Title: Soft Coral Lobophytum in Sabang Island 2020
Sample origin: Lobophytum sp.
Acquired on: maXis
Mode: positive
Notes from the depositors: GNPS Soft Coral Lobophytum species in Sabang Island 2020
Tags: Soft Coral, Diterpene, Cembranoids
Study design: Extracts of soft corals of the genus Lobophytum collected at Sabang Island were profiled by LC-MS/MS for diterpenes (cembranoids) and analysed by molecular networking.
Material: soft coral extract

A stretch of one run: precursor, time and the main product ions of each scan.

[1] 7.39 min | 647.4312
159.093 ... 11%; 179.086 ... 15%; 185.114 ... 11%; 197.115 ... 12%; 213.147 ... 12%; 259.151 ... 13%; 264.254 ... 80%; 265.258 ... 17%; 280.251 ... 27%; 281.175 ... 11%; 299.190 ... 13%; 502.495 ... 96%; 503.498 ... 33%; 519.493 ... 12%; 520.505 ... 100%; 521.510 ... 28%; 522.523 ... 26%; 579.382 ... 12%; 597.391 ... 20%; 629.417 ... 16%; 630.417 ... 11%; 647.439 ... 12%

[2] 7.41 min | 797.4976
184.053 ... 34%; 185.055 ... 2%; 353.200 ... 9%; 354.204 ... 2%; 465.261 ... 2%; 467.273 ... 54%; 468.277 ... 17%; 469.280 ... 3%; 499.358 ... 2%; 795.478 ... 2%; 797.496 ... 100%

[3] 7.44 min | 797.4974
184.053 ... 100%; 185.057 ... 6%; 319.212 ... 5%; 353.200 ... 3%; 465.258 ... 5%; 467.271 ... 30%; 468.274 ... 10%; 501.220 ... 3%; 795.483 ... 5%

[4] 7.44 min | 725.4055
121.072 ... 4%; 184.053 ... 10%; 257.140 ... 3%; 295.142 ... 3%; 313.263 ... 4%; 353.198 ... 9%; 367.178 ... 23%; 368.184 ... 5%; 381.195 ... 9%; 382.196 ... 6%; 397.191 ... 54%; 398.195 ... 11%; 422.257 ... 4%; 424.316 ... 19%; 425.315 ... 4%; 665.384 ... 19%; 666.388 ... 14%; 667.398 ... 4%; 707.464 ... 3%; 722.437 ... 4%; 723.386 ... 4%; 725.408 ... 100%

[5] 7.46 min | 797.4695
184.053 ... 100%; 185.056 ... 7%; 319.216 ... 3%; 424.317 ... 7%; 465.256 ... 9%; 466.260 ... 3%; 467.271 ... 9%; 468.278 ... 3%; 795.481 ... 14%; 797.469 ... 29%

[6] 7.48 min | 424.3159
109.020 ... 1%; 136.047 ... 8%; 137.052 ... 1%; 150.064 ... 6%; 153.032 ... 1%; 178.098 ... 2%; 179.104 ... 1%; 206.132 ... 2%; 207.138 ... 1%; 220.149 ... 3%; 221.151 ... 1%; 248.182 ... 1%; 276.216 ... 1%; 290.235 ... 1%; 346.299 ... 1%; 358.297 ... 1%; 360.314 ... 14%; 361.319 ... 4%; 409.293 ... 3%; 410.294 ... 1%; 422.298 ... 3%; 424.316 ... 100%

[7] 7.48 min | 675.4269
151.087 ... 20%; 161.073 ... 11%; 179.085 ... 100%; 180.088 ... 11%; 203.125 ... 21%; 218.149 ... 19%; 293.179 ... 14%; 299.189 ... 19%; 311.189 ... 12%; 343.216 ... 12%; 361.209 ... 12%; 383.215 ... 13%; 385.231 ... 22%; 389.203 ... 17%; 407.215 ... 22%; 445.269 ... 14%; 607.376 ... 16%; 625.388 ... 67%; 626.393 ... 30%; 643.401 ... 50%; 644.402 ... 22%; 675.429 ... 15%

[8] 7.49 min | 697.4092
353.200 ... 71%; 354.203 ... 16%; 367.180 ... 81%; 368.183 ... 19%; 369.189 ... 3%; 697.409 ... 100%

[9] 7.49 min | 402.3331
108.019 ... 16%; 338.332 ... 100%; 339.336 ... 21%; 340.340 ... 3%

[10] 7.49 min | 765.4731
173.114 ... 2%; 184.052 ... 50%; 301.210 ... 2%; 339.182 ... 10%; 340.189 ... 3%; 353.201 ... 8%; 354.203 ... 2%; 367.180 ... 7%; 381.195 ... 3%; 411.208 ... 3%; 424.314 ... 2%; 449.262 ... 48%; 450.266 ... 15%; 451.275 ... 3%; 483.266 ... 3%; 697.409 ... 22%; 698.410 ... 10%; 699.403 ... 3%; 709.403 ... 3%; 709.525 ... 3%; 763.450 ... 2%; 765.473 ... 100%

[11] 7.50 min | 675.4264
151.088 ... 22%; 161.073 ... 17%; 179.085 ... 100%; 180.089 ... 16%; 201.109 ... 10%; 203.124 ... 23%; 218.149 ... 17%; 281.177 ... 12%; 299.189 ... 20%; 311.190 ... 14%; 327.183 ... 11%; 361.208 ... 13%; 383.215 ... 11%; 385.230 ... 19%; 389.204 ... 14%; 407.214 ... 18%; 607.378 ... 11%; 625.388 ... 54%; 626.393 ... 28%; 643.403 ... 37%; 644.402 ... 20%; 675.430 ... 15%

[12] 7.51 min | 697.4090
353.199 ... 69%; 354.203 ... 16%; 367.180 ... 92%; 368.184 ... 20%; 697.408 ... 100%

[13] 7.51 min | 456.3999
71.052 ... 2%; 84.996 ... 80%; 144.077 ... 17%; 313.300 ... 3%; 397.323 ... 21%; 398.325 ... 4%; 456.400 ... 100%

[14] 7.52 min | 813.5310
184.052 ... 11%; 467.273 ... 9%; 468.276 ... 3%; 527.294 ... 87%; 528.299 ... 28%; 529.299 ... 7%; 753.510 ... 4%; 810.492 ... 6%; 811.506 ... 5%; 813.530 ... 100%

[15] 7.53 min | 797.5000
184.053 ... 100%; 185.056 ... 7%; 353.200 ... 8%; 465.258 ... 6%; 467.272 ... 58%; 468.276 ... 16%; 469.282 ... 3%; 795.481 ... 12%; 797.499 ... 28%

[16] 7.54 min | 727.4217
184.053 ... 3%; 321.303 ... 2%; 337.168 ... 5%; 351.183 ... 3%; 353.200 ... 15%; 354.202 ... 5%; 397.191 ... 73%; 398.197 ... 14%; 399.200 ... 4%; 411.211 ... 5%; 725.404 ... 4%; 727.420 ... 100%

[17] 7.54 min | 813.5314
184.052 ... 20%; 467.277 ... 5%; 468.281 ... 2%; 527.295 ... 72%; 528.301 ... 28%; 529.298 ... 4%; 753.511 ... 4%; 759.532 ... 3%; 809.485 ... 3%; 810.492 ... 7%; 811.512 ... 7%; 813.530 ... 100%

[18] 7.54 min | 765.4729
146.957 ... 1%; 184.052 ... 47%; 339.183 ... 9%; 340.188 ... 2%; 449.261 ... 27%; 450.266 ... 15%; 451.271 ... 3%; 762.577 ... 2%; 763.461 ... 2%; 763.525 ... 3%; 765.474 ... 100%

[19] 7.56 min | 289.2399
81.036 ... 53%; 93.039 ... 85%; 95.054 ... 70%; 105.040 ... 93%; 107.057 ... 91%; 109.072 ... 74%; 119.057 ... 76%; 121.074 ... 65%; 123.090 ... 74%; 131.060 ... 42%; 133.075 ... 80%; 135.090 ... 46%; 145.077 ... 71%; 147.092 ... 100%; 149.109 ... 68%; 151.088 ... 37%; 159.092 ... 42%; 161.109 ... 55%; 163.126 ... 41%; 173.110 ... 53%; 187.128 ... 39%; 213.145 ... 39%

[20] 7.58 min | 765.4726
124.974 ... 3%; 184.053 ... 100%; 185.055 ... 4%; 301.207 ... 3%; 339.183 ... 8%; 449.262 ... 35%; 450.263 ... 16%; 451.274 ... 4%; 709.513 ... 5%; 763.518 ... 4%; 765.474 ... 95%

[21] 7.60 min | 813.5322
184.052 ... 9%; 467.272 ... 4%; 527.295 ... 61%; 528.300 ... 21%; 529.302 ... 4%; 753.508 ... 2%; 811.518 ... 2%; 813.531 ... 100%

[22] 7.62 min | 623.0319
289.931 ... 5%; 331.943 ... 9%; 351.950 ... 6%; 393.962 ... 16%; 413.970 ... 13%; 415.966 ... 10%; 455.981 ... 16%; 457.976 ... 5%; 475.989 ... 16%; 477.985 ... 28%; 478.988 ... 4%; 540.003 ... 75%; 541.007 ... 9%; 558.014 ... 25%; 621.390 ... 7%; 623.031 ... 100%

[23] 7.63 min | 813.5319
184.052 ... 21%; 467.271 ... 6%; 527.295 ... 66%; 528.301 ... 25%; 529.302 ... 5%; 753.511 ... 2%; 754.517 ... 2%; 810.497 ... 3%; 811.506 ... 8%; 813.531 ... 100%

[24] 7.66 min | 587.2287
455.216 ... 3%; 456.226 ... 2%; 481.201 ... 2%; 482.205 ... 5%; 483.213 ... 11%; 484.220 ... 8%; 485.227 ... 3%; 496.186 ... 2%; 499.214 ... 2%; 500.217 ... 3%; 501.220 ... 2%; 511.211 ... 13%; 512.213 ... 5%; 513.223 ... 3%; 514.229 ... 2%; 527.205 ... 11%; 528.209 ... 5%; 529.219 ... 2%; 543.236 ... 11%; 544.241 ... 7%; 545.248 ... 2%; 587.228 ... 100%

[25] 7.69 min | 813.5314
467.274 ... 4%; 527.296 ... 57%; 528.299 ... 19%; 529.302 ... 4%; 813.531 ... 100%

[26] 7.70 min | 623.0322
289.931 ... 6%; 329.949 ... 4%; 331.943 ... 9%; 351.951 ... 7%; 353.947 ... 4%; 373.960 ... 5%; 393.963 ... 18%; 395.960 ... 4%; 413.972 ... 14%; 415.965 ... 10%; 455.985 ... 19%; 457.975 ... 4%; 475.991 ... 19%; 477.985 ... 32%; 540.003 ... 93%; 541.008 ... 10%; 558.015 ... 30%; 559.018 ... 4%; 623.032 ... 100%

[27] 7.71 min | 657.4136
149.108 ... 2%; 205.063 ... 2%; 280.252 ... 2%; 339.183 ... 9%; 340.185 ... 2%; 341.196 ... 4%; 355.180 ... 5%; 357.192 ... 3%; 369.192 ... 2%; 371.172 ... 2%; 516.510 ... 3%; 534.521 ... 3%; 599.367 ... 2%; 621.376 ... 2%; 637.392 ... 2%; 639.406 ... 12%; 640.413 ... 4%; 641.426 ... 2%; 654.415 ... 3%; 654.566 ... 5%; 655.404 ... 18%; 657.413 ... 100%

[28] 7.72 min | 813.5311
184.052 ... 3%; 467.272 ... 6%; 527.296 ... 73%; 528.299 ... 25%; 529.302 ... 6%; 813.531 ... 100%

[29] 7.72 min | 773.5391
109.072 ... 7%; 119.057 ... 5%; 121.074 ... 7%; 133.075 ... 10%; 135.090 ... 12%; 147.093 ... 8%; 149.108 ... 7%; 159.094 ... 7%; 161.110 ... 8%; 175.054 ... 11%; 177.069 ... 6%; 184.053 ... 100%; 185.057 ... 9%; 187.130 ... 5%; 203.160 ... 5%; 217.178 ... 8%; 403.259 ... 6%; 421.266 ... 8%; 473.302 ... 8%; 677.492 ... 8%; 678.500 ... 7%; 771.518 ... 5%

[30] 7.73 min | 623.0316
289.930 ... 7%; 290.915 ... 4%; 291.925 ... 4%; 311.936 ... 4%; 331.944 ... 10%; 351.951 ... 8%; 353.946 ... 5%; 373.956 ... 4%; 393.963 ... 18%; 413.970 ... 14%; 415.966 ... 11%; 455.982 ... 16%; 457.979 ... 6%; 475.990 ... 18%; 477.985 ... 37%; 478.987 ... 4%; 540.004 ... 87%; 541.007 ... 10%; 558.014 ... 29%; 623.032 ... 100%

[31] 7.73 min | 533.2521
339.183 ... 3%; 486.203 ... 3%; 487.247 ... 4%; 500.219 ... 11%; 501.224 ... 4%; 505.259 ... 8%; 515.241 ... 87%; 516.246 ... 38%; 517.247 ... 7%; 518.231 ... 5%; 533.252 ... 100%

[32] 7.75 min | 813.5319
184.053 ... 8%; 467.272 ... 7%; 509.285 ... 6%; 527.296 ... 100%; 528.299 ... 36%; 529.305 ... 8%; 795.522 ... 3%; 811.511 ... 6%; 813.532 ... 83%

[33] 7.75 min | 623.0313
269.922 ... 4%; 331.943 ... 8%; 351.951 ... 4%; 391.967 ... 4%; 393.964 ... 17%; 413.970 ... 12%; 415.967 ... 10%; 455.983 ... 17%; 457.976 ... 4%; 475.989 ... 17%; 477.987 ... 28%; 478.984 ... 4%; 540.004 ... 81%; 541.008 ... 8%; 556.424 ... 6%; 558.015 ... 27%; 623.031 ... 100%

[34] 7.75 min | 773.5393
109.071 ... 4%; 121.075 ... 5%; 133.074 ... 5%; 135.090 ... 8%; 145.077 ... 4%; 147.091 ... 6%; 149.108 ... 5%; 159.094 ... 5%; 161.108 ... 4%; 173.110 ... 4%; 184.053 ... 100%; 185.057 ... 10%; 217.175 ... 4%; 389.239 ... 9%; 473.298 ... 12%; 474.303 ... 4%; 486.290 ... 6%; 677.498 ... 7%; 678.495 ... 4%; 695.505 ... 6%; 737.522 ... 4%; 738.521 ... 4%

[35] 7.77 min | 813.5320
184.053 ... 9%; 467.275 ... 6%; 509.284 ... 8%; 527.296 ... 100%; 528.300 ... 36%; 529.303 ... 5%; 795.521 ... 4%; 813.530 ... 71%

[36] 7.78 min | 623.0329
289.930 ... 5%; 291.928 ... 4%; 331.945 ... 8%; 351.951 ... 5%; 353.948 ... 4%; 373.959 ... 5%; 393.963 ... 19%; 395.958 ... 4%; 413.969 ... 10%; 415.968 ... 11%; 455.982 ... 15%; 457.978 ... 7%; 475.991 ... 16%; 477.985 ... 34%; 540.005 ... 80%; 541.008 ... 8%; 558.015 ... 27%; 559.019 ... 4%; 623.032 ... 100%

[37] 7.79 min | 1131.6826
104.079 ... 2%; 153.101 ... 2%; 177.139 ... 2%; 216.163 ... 2%; 299.187 ... 2%; 381.165 ... 2%; 385.270 ... 2%; 487.248 ... 5%; 488.242 ... 2%; 527.301 ... 2%; 529.301 ... 2%; 767.503 ... 2%; 814.522 ... 2%; 815.480 ... 6%; 816.468 ... 3%; 1019.631 ... 3%; 1020.658 ... 3%; 1115.698 ... 2%; 1128.693 ... 2%; 1129.686 ... 2%; 1129.746 ... 3%; 1131.681 ... 100%

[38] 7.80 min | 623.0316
269.922 ... 4%; 289.930 ... 6%; 290.917 ... 4%; 311.938 ... 4%; 331.943 ... 10%; 351.951 ... 10%; 353.945 ... 5%; 373.956 ... 5%; 393.965 ... 20%; 395.958 ... 5%; 413.970 ... 13%; 415.966 ... 12%; 455.983 ... 17%; 457.980 ... 6%; 475.990 ... 22%; 477.984 ... 32%; 478.986 ... 4%; 540.004 ... 91%; 541.005 ... 11%; 558.014 ... 27%; 559.016 ... 5%; 623.032 ... 100%

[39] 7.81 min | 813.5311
184.053 ... 8%; 467.274 ... 5%; 509.286 ... 6%; 527.296 ... 100%; 528.299 ... 34%; 529.300 ... 7%; 795.522 ... 4%; 813.531 ... 76%

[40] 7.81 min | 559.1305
128.931 ... 1%; 208.017 ... 2%; 223.045 ... 2%; 284.993 ... 2%; 286.996 ... 2%; 301.049 ... 2%; 329.190 ... 1%; 355.058 ... 1%; 357.053 ... 4%; 361.016 ... 2%; 373.681 ... 2%; 556.351 ... 5%; 557.355 ... 4%; 559.130 ... 100%

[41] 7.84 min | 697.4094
133.071 ... 3%; 184.054 ... 5%; 189.074 ... 3%; 249.098 ... 3%; 309.268 ... 4%; 339.186 ... 7%; 340.185 ... 3%; 353.202 ... 13%; 355.177 ... 6%; 367.183 ... 28%; 368.183 ... 3%; 369.187 ... 4%; 381.197 ... 7%; 399.206 ... 4%; 492.367 ... 3%; 637.385 ... 3%; 639.397 ... 9%; 640.411 ... 3%; 655.391 ... 3%; 694.372 ... 3%; 695.414 ... 5%; 697.408 ... 100%

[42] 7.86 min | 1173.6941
184.052 ... 1%; 555.337 ... 1%; 667.605 ... 1%; 797.469 ... 1%; 816.471 ... 1%; 857.487 ... 5%; 858.486 ... 3%; 859.492 ... 1%; 1171.692 ... 1%; 1173.693 ... 100%

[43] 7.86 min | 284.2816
69.034 ... 4%; 83.051 ... 6%; 85.034 ... 4%; 93.038 ... 7%; 95.017 ... 5%; 95.054 ... 5%; 97.034 ... 6%; 105.040 ... 11%; 107.056 ... 8%; 111.051 ... 5%; 121.074 ... 15%; 133.074 ... 13%; 156.067 ... 5%; 159.095 ... 12%; 163.125 ... 5%; 169.077 ... 5%; 175.088 ... 4%; 211.126 ... 5%; 227.161 ... 9%; 240.253 ... 6%; 267.192 ... 5%; 284.282 ... 100%

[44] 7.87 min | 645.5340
107.056 ... 5%; 256.248 ... 5%; 262.238 ... 16%; 264.254 ... 55%; 265.257 ... 13%; 280.250 ... 28%; 281.253 ... 8%; 339.186 ... 5%; 341.198 ... 6%; 500.479 ... 31%; 501.487 ... 11%; 502.494 ... 64%; 503.500 ... 22%; 504.506 ... 7%; 518.490 ... 36%; 519.496 ... 12%; 520.507 ... 72%; 521.511 ... 21%; 522.522 ... 100%; 523.526 ... 23%; 642.421 ... 9%; 643.431 ... 21%

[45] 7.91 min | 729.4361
184.052 ... 9%; 321.304 ... 3%; 339.183 ... 4%; 353.199 ... 26%; 354.203 ... 7%; 399.208 ... 73%; 400.211 ... 16%; 401.216 ... 3%; 729.436 ... 100%

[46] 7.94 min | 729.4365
175.054 ... 5%; 184.053 ... 15%; 321.305 ... 5%; 339.178 ... 7%; 353.199 ... 32%; 354.204 ... 4%; 397.193 ... 3%; 399.208 ... 84%; 400.213 ... 24%; 401.210 ... 3%; 727.418 ... 5%; 729.436 ... 100%

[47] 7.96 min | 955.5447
327.215 ... 1%; 333.230 ... 1%; 334.232 ... 1%; 347.095 ... 1%; 355.179 ... 1%; 517.276 ... 1%; 520.500 ... 1%; 625.418 ... 1%; 639.403 ... 1%; 640.405 ... 1%; 653.422 ... 2%; 679.334 ... 11%; 680.336 ... 4%; 681.341 ... 1%; 793.494 ... 2%; 794.502 ... 1%; 953.596 ... 1%; 955.543 ... 100%

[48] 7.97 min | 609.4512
91.022 ... 22%; 95.055 ... 26%; 107.054 ... 28%; 119.058 ... 22%; 133.075 ... 46%; 135.090 ... 35%; 147.091 ... 26%; 149.110 ... 25%; 159.093 ... 39%; 161.110 ... 37%; 171.097 ... 24%; 173.110 ... 30%; 175.089 ... 21%; 175.127 ... 52%; 187.128 ... 25%; 197.111 ... 22%; 241.179 ... 47%; 259.191 ... 59%; 260.195 ... 22%; 333.232 ... 85%; 541.373 ... 34%; 609.453 ... 100%

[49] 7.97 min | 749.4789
184.053 ... 100%; 185.056 ... 7%; 319.212 ... 4%; 339.184 ... 43%; 340.187 ... 13%; 361.263 ... 7%; 392.282 ... 4%; 433.265 ... 35%; 434.270 ... 10%; 465.251 ... 3%; 467.272 ... 35%; 468.276 ... 7%; 746.608 ... 5%; 749.477 ... 50%

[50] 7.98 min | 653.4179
109.073 ... 8%; 147.096 ... 5%; 184.049 ... 5%; 295.153 ... 5%; 314.185 ... 6%; 337.161 ... 8%; 339.183 ... 33%; 339.237 ... 7%; 340.191 ... 5%; 341.195 ... 16%; 349.185 ... 5%; 353.205 ... 6%; 355.176 ... 8%; 355.219 ... 5%; 365.163 ... 7%; 367.177 ... 66%; 368.183 ... 19%; 533.501 ... 5%; 541.375 ... 10%; 651.395 ... 9%; 651.526 ... 6%; 653.419 ... 100%

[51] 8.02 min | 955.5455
184.053 ... 1%; 307.224 ... 1%; 339.177 ... 1%; 365.100 ... 1%; 390.027 ... 1%; 491.254 ... 1%; 541.368 ... 1%; 625.422 ... 1%; 639.401 ... 1%; 641.414 ... 1%; 642.416 ... 1%; 653.318 ... 9%; 654.321 ... 3%; 655.321 ... 1%; 679.334 ... 1%; 705.347 ... 3%; 706.352 ... 1%; 793.493 ... 2%; 794.487 ... 1%; 955.544 ... 100%

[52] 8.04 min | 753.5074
184.052 ... 18%; 203.159 ... 4%; 319.215 ... 4%; 339.184 ... 35%; 340.188 ... 9%; 341.197 ... 4%; 361.266 ... 25%; 362.270 ... 6%; 392.282 ... 8%; 393.283 ... 4%; 435.281 ... 5%; 465.257 ... 30%; 466.258 ... 10%; 467.273 ... 85%; 468.277 ... 33%; 469.288 ... 7%; 541.372 ... 5%; 565.482 ... 6%; 611.543 ... 4%; 750.479 ... 6%; 751.492 ... 52%; 753.509 ... 100%

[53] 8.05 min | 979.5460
200.930 ... 1%; 339.183 ... 1%; 347.082 ... 1%; 405.132 ... 1%; 541.370 ... 1%; 542.370 ... 1%; 623.420 ... 1%; 625.422 ... 1%; 626.426 ... 1%; 645.219 ... 1%; 667.396 ... 1%; 677.315 ... 7%; 678.320 ... 3%; 679.322 ... 1%; 705.344 ... 5%; 706.345 ... 1%; 817.500 ... 1%; 818.502 ... 1%; 975.583 ... 1%; 977.555 ... 1%; 977.651 ... 1%; 979.546 ... 100%

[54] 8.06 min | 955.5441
184.049 ... 9%; 331.216 ... 12%; 339.181 ... 13%; 340.189 ... 9%; 355.175 ... 18%; 518.495 ... 6%; 532.359 ... 6%; 541.367 ... 10%; 623.405 ... 6%; 625.419 ... 30%; 626.416 ... 11%; 637.394 ... 6%; 639.404 ... 18%; 641.422 ... 14%; 642.417 ... 8%; 653.313 ... 8%; 759.539 ... 9%; 819.606 ... 6%; 918.568 ... 9%; 952.591 ... 5%; 953.615 ... 10%; 955.541 ... 100%

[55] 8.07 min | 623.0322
289.932 ... 6%; 290.917 ... 4%; 291.929 ... 4%; 331.943 ... 10%; 338.176 ... 13%; 339.184 ... 29%; 340.187 ... 7%; 351.950 ... 8%; 353.947 ... 4%; 393.963 ... 19%; 395.960 ... 4%; 413.970 ... 10%; 415.965 ... 11%; 455.984 ... 15%; 457.978 ... 5%; 475.989 ... 17%; 477.986 ... 29%; 540.005 ... 76%; 541.007 ... 9%; 558.015 ... 24%; 623.032 ... 100%

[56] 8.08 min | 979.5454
184.053 ... 5%; 242.833 ... 2%; 333.208 ... 2%; 403.245 ... 1%; 405.134 ... 2%; 444.190 ... 2%; 623.411 ... 3%; 624.413 ... 2%; 625.422 ... 5%; 626.430 ... 5%; 641.426 ... 2%; 677.313 ... 8%; 678.311 ... 2%; 679.328 ... 2%; 705.346 ... 4%; 706.364 ... 2%; 976.531 ... 2%; 976.629 ... 2%; 977.532 ... 2%; 977.580 ... 2%; 977.648 ... 1%; 979.545 ... 100%

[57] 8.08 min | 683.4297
84.994 ... 6%; 337.164 ... 3%; 338.177 ... 4%; 339.244 ... 4%; 353.199 ... 6%; 355.179 ... 3%; 381.194 ... 3%; 397.192 ... 100%; 398.197 ... 27%; 399.200 ... 6%; 623.406 ... 3%; 625.428 ... 7%; 681.417 ... 9%; 683.430 ... 66%

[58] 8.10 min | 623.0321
269.923 ... 4%; 287.936 ... 4%; 289.932 ... 6%; 290.915 ... 4%; 331.945 ... 13%; 339.184 ... 33%; 340.188 ... 9%; 351.952 ... 8%; 353.948 ... 6%; 393.964 ... 25%; 395.960 ... 5%; 413.971 ... 15%; 415.968 ... 16%; 455.983 ... 20%; 457.980 ... 5%; 475.989 ... 23%; 477.986 ... 39%; 478.987 ... 4%; 540.004 ... 93%; 541.005 ... 9%; 558.015 ... 33%; 623.032 ... 100%

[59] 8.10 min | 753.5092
184.053 ... 10%; 294.306 ... 4%; 297.133 ... 5%; 307.291 ... 5%; 319.212 ... 21%; 320.215 ... 4%; 333.228 ... 3%; 339.184 ... 11%; 361.264 ... 21%; 362.271 ... 9%; 392.285 ... 6%; 435.280 ... 4%; 465.254 ... 24%; 466.263 ... 9%; 467.273 ... 91%; 468.279 ... 50%; 469.283 ... 11%; 751.493 ... 27%; 753.510 ... 100%

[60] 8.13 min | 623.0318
289.930 ... 4%; 331.943 ... 10%; 339.184 ... 19%; 351.950 ... 7%; 353.946 ... 5%; 373.959 ... 4%; 393.964 ... 17%; 413.972 ... 12%; 415.966 ... 10%; 455.982 ... 17%; 457.979 ... 6%; 475.990 ... 20%; 477.984 ... 35%; 478.987 ... 4%; 540.004 ... 85%; 541.005 ... 8%; 558.015 ... 28%; 559.024 ... 4%; 623.032 ... 100%

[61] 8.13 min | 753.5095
184.053 ... 4%; 297.135 ... 6%; 319.213 ... 21%; 320.217 ... 10%; 339.183 ... 3%; 361.264 ... 9%; 362.268 ... 4%; 465.259 ... 5%; 467.273 ... 100%; 468.279 ... 51%; 469.281 ... 14%; 750.478 ... 5%; 751.488 ... 9%; 753.510 ... 90%

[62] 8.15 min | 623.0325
289.929 ... 6%; 291.926 ... 4%; 331.945 ... 10%; 333.941 ... 4%; 339.184 ... 13%; 340.188 ... 6%; 349.953 ... 4%; 351.952 ... 7%; 353.946 ... 5%; 393.964 ... 24%; 395.958 ... 4%; 413.971 ... 13%; 415.966 ... 10%; 455.982 ... 18%; 457.981 ... 6%; 475.989 ... 20%; 477.985 ... 36%; 478.985 ... 6%; 540.003 ... 93%; 541.009 ... 11%; 558.014 ... 29%; 623.032 ... 100%

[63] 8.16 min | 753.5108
121.075 ... 5%; 184.053 ... 26%; 203.159 ... 6%; 262.177 ... 5%; 297.133 ... 4%; 307.284 ... 7%; 317.201 ... 13%; 319.214 ... 12%; 339.185 ... 21%; 340.187 ... 15%; 361.265 ... 42%; 362.268 ... 9%; 392.284 ... 13%; 465.256 ... 45%; 466.262 ... 31%; 467.272 ... 100%; 468.277 ... 40%; 469.280 ... 9%; 613.555 ... 5%; 750.484 ... 43%; 751.491 ... 62%; 753.508 ... 94%
